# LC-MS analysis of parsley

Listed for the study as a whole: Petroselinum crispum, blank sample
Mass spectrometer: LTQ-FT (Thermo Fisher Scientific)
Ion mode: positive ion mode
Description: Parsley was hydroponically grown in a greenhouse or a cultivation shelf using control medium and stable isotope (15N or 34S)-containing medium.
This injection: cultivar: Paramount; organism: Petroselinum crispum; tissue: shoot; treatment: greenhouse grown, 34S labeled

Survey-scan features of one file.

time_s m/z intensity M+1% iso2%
2158 367.1334 2.6e4 14 -
2160 442.1444 4.4e4 25 -
2160 427.1572 3.4e4 19 -
2160 440.1486 2.8e4 17 -
2160 362.1233 2.2e4 - -
2162 476.1763 1.1e5 23 3
2162 524.2340 3.5e4 22 -
2162 654.3545 2.6e4 24 -
2162 456.2440 2.6e4 15 -
2162 382.2072 2.3e4 - -
2164 399.1650 7.3e4 18 -
2164 434.2021 7.0e4 23 -
2164 439.2175 4.2e4 18 -
2164 803.2246 2.5e4 33 -
2164 581.5635 2.2e4 - -
2166 312.1653 8.6e4 - -
2168 485.2594 2.6e4 22 -
2168 963.2780 2.2e4 49 20
2170 295.1024 3.8e4 12 -
2172 476.2608 9.3e4 - -
2172 297.1908 9.0e4 11 -
2172 476.2802 3.0e4 15 85
2174 481.2258 5.8e4 22 -
2174 381.1757 2.3e4 16 -
2174 526.1816 2.1e4 - -
2177 502.2497 7.5e4 22 -
2177 541.2760 5.2e4 26 -
2177 577.3071 4.6e4 26 -
2177 622.3650 4.0e4 24 -
2177 615.2629 3.2e4 30 16
2177 882.4191 2.6e4 33 -
2179 496.2392 5.7e4 19 -
2179 581.5792 2.8e4 - -
2179 650.0009 2.7e4 - -
2179 526.1937 2.6e4 - -
2179 619.3441 2.6e4 40 -
2183 372.2592 1.0e5 16 -
2183 581.5587 2.3e4 - -
2184 365.1572 5.5e4 10 -
2184 485.2595 2.5e4 - -
2184 499.2652 2.2e4 - -
2188 523.2025 5.3e4 22 -
2190 487.2077 4.0e4 35 -
2190 506.1872 2.6e4 28 -
2192 476.1764 6.6e4 24 -
2192 581.5678 2.3e4 - -
2196 804.3295 6.9e4 33 12
2196 802.2775 4.3e4 34 15
2196 389.2172 2.5e4 - -
2198 581.5977 3.3e4 - -
2198 526.2063 3.3e4 - -
2198 650.0195 2.9e4 - -
2198 380.0191 2.5e4 - -
2198 480.4490 2.3e4 - -
2200 1032.2211 8.3e4 58 22
2200 706.1199 7.8e4 31 12
2200 526.2499 4.0e4 22 -
2200 709.1279 2.3e4 - -
2200 1381.2124 2.2e4 - -
2200 480.4429 2.1e4 - -
2200 690.6272 2.0e4 - -
2202 557.2030 1.1e5 13 -
2202 501.2366 9.4e4 20 -
2202 541.2291 6.7e4 18 -
2202 483.2261 4.7e4 19 8
2202 724.3031 4.2e4 36 -
2202 707.2766 4.2e4 43 -
2202 613.8961 2.3e4 - -
2204 365.0634 3.7e4 17 -
2204 521.2598 3.3e4 34 -
2204 581.5853 3.1e4 - -
2204 526.1992 3.0e4 - -
2204 650.0056 2.8e4 - -
2204 418.2286 2.7e4 - -
2204 670.2144 2.6e4 32 -
2206 386.1446 1.0e5 20 -
2206 327.1075 5.4e4 20 -
2206 815.2614 3.2e4 35 -
2206 581.5752 2.7e4 - -
2206 608.3130 2.4e4 - -
2206 613.8833 2.2e4 - -
2208 489.1606 7.9e4 21 87
2208 788.2983 4.4e4 57 -
2208 372.1654 3.7e4 22 -
2208 707.1282 3.0e4 34 -
2208 653.2079 2.6e4 - -
2210 502.2499 8.4e4 22 -
2210 462.1973 2.3e4 - -
2212 828.3507 3.9e4 31 -
2212 636.2416 2.8e4 68 -
2212 371.2066 2.2e4 - -
2212 499.2331 2.0e4 - -
2212 347.1701 2.0e4 - -
2214 473.1907 3.7e4 33 -
2217 363.1626 2.9e4 - -
2217 684.3444 2.5e4 34 -
2217 391.2844 2.1e4 - -
2219 967.2724 2.0e4 41 -
2221 504.2192 1.1e5 21 -
2221 379.1366 8.9e4 16 -
2221 581.5992 3.2e4 - -
2221 526.2108 2.9e4 - -
2221 650.0225 2.6e4 - -
2221 312.1654 2.5e4 - -
2221 613.9112 2.4e4 - -
2221 480.4549 2.1e4 - -
2223 1281.3371 9.7e4 60 23
2223 613.8928 2.0e4 - -
2224 516.2291 3.4e4 22 -
2226 773.2146 3.4e4 37 -
2226 439.2177 2.6e4 24 -
2228 838.3854 6.9e4 38 12
2228 859.2146 6.3e4 43 11
2228 512.2704 2.5e4 - -
2228 581.6013 2.4e4 - -
2228 459.2056 2.2e4 31 -
2230 498.2549 3.5e4 22 -
2232 727.2085 3.3e4 31 -
2232 526.2500 2.6e4 23 -
2232 536.1979 2.6e4 23 -
2232 481.2285 2.5e4 30 -
2236 452.2131 3.8e4 24 -
2236 465.2333 2.8e4 19 -
2240 533.1870 7.6e4 27 -
2240 1189.3276 6.2e4 63 21
2240 621.3337 4.0e4 25 -
2240 595.1324 3.4e4 42 10
2240 659.2896 3.2e4 38 -
2240 666.3919 3.0e4 28 -
2242 550.2137 1.0e5 24 -
2242 649.9866 2.6e4 - -
2242 1381.3705 2.2e4 71 29
2244 478.2286 2.8e4 27 -
2244 581.5696 2.8e4 - -
2244 526.1841 2.7e4 - -
2244 613.8782 2.2e4 - -
2246 433.1707 1.1e5 20 -
2248 355.1025 4.5e4 23 -
2248 889.2260 2.3e4 55 -
2248 445.2647 2.2e4 - -
2248 415.1602 2.0e4 - -
2250 444.1866 3.8e4 18 -
2250 912.4090 3.2e4 46 -
2252 757.1982 4.8e4 39 -
2252 295.1025 2.1e4 - -
2254 581.6007 2.6e4 - -
2254 526.2118 2.3e4 - -
2255 503.2492 5.3e4 26 -
2255 544.1766 5.0e4 25 -
2255 439.2177 4.4e4 26 -
2255 371.2066 4.1e4 15 -
2255 542.1809 2.6e4 28 -
2257 503.2702 8.3e4 20 -
2257 344.2279 8.3e4 12 -
2257 341.2171 5.6e4 15 -
2257 942.4561 4.4e4 46 15
2257 525.2523 3.1e4 - -
2257 480.2346 2.8e4 - -
2257 581.5899 2.5e4 - -
2257 526.2015 2.5e4 - -
2257 370.2074 2.4e4 - -
2257 650.0113 2.3e4 - -
2259 343.1752 5.0e4 15 -
2259 445.2071 3.0e4 - -
2261 283.1541 3.4e4 15 -
2261 684.3448 2.7e4 31 -
2261 581.5819 2.7e4 - -
2261 526.1946 2.6e4 - -
2263 485.2232 2.7e4 - -
2263 598.2713 2.4e4 24 -
2265 389.2171 1.1e5 16 -
2265 454.2286 3.3e4 23 -
2267 608.3315 9.1e4 24 -
2267 601.2296 7.1e4 19 11
2267 882.3978 6.2e4 40 18
2267 501.1608 2.5e4 23 -
2267 403.1966 2.2e4 - -
2268 527.2525 5.4e4 25 -
2268 545.2631 3.8e4 20 -
2268 585.2552 2.3e4 23 -
2270 521.2600 3.7e4 25 -
2270 581.5966 3.0e4 - -
2270 209.1537 2.6e4 - -
2272 416.2858 1.1e5 25 -
2272 940.4406 1.0e5 45 -
2272 801.2254 9.1e4 44 14
2272 409.1837 8.2e4 15 -
2272 427.1450 4.7e4 15 -
2272 650.0284 3.7e4 - -
2272 736.6979 2.7e4 - -
2272 684.2723 2.5e4 - -
2272 393.2099 2.4e4 - -
2272 690.6547 2.4e4 - -
2272 822.2787 2.1e4 44 54
2274 667.2454 9.5e4 29 -
2274 673.2712 7.5e4 36 -
2274 822.3072 6.6e4 35 -
2274 295.1025 6.3e4 11 -
2274 552.2293 6.0e4 29 -
2274 420.1788 5.7e4 - -
